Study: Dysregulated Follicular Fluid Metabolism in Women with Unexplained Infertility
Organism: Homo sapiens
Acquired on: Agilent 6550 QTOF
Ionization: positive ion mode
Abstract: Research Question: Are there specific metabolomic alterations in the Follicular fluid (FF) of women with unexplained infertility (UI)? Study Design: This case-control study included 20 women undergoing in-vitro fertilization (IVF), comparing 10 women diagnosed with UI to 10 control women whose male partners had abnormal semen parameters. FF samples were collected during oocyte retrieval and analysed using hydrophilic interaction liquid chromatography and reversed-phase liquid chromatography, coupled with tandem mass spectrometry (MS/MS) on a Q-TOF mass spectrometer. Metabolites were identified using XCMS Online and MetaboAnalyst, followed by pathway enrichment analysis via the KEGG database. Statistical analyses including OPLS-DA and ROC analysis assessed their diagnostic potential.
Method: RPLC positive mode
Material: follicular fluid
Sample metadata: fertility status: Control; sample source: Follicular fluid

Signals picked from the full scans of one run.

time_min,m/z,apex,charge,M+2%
14.62,838.5003,7.5e3,-,-
14.62,607.2547,5.1e3,-,-
14.62,875.6582,1.7e3,-,-
14.69,274.2126,1.8e3,-,-
14.75,297.2118,8.1e3,-,-
14.75,773.5789,4.8e3,-,-
14.75,478.2943,3.1e3,-,-
14.75,634.3750,2.5e3,-,-
14.75,926.5056,2.3e3,-,-
14.75,670.4304,1.5e3,-,-
14.75,632.3747,1.5e3,-,-
14.80,766.5649,2.1e4,1,-
14.80,792.5797,1.1e4,1,-
14.80,774.5903,5.3e3,-,-
14.80,774.6299,4.0e3,-,-
14.80,722.5064,2.4e3,-,-
14.80,922.4746,1.6e3,-,-
14.80,159.1548,1.6e3,-,-
14.80,627.5267,1.5e3,-,-
14.80,820.5176,1.4e3,-,-
14.80,500.2948,1.4e3,-,-
14.80,587.5391,1.3e3,-,-
14.86,928.5269,2.1e3,-,-
14.86,764.5477,1.6e3,-,-
14.86,769.5006,1.5e3,-,-
14.86,887.5469,1.5e3,-,-
14.86,694.4149,1.3e3,-,-
14.93,900.4936,3.4e3,1,-
14.93,510.4283,3.1e3,-,-
14.93,841.5142,3.0e3,-,-
14.93,648.3856,3.0e3,-,-
14.93,719.5679,2.4e3,-,-
14.93,283.2770,2.2e3,-,-
14.93,923.4856,1.6e3,-,-
14.93,142.9462,1.4e3,-,-
14.93,112.0457,1.4e3,-,-
14.93,903.6902,1.4e3,-,-
14.99,924.4915,2.8e3,1,-
14.99,932.6112,2.3e3,-,-
14.99,764.5918,2.2e3,-,-
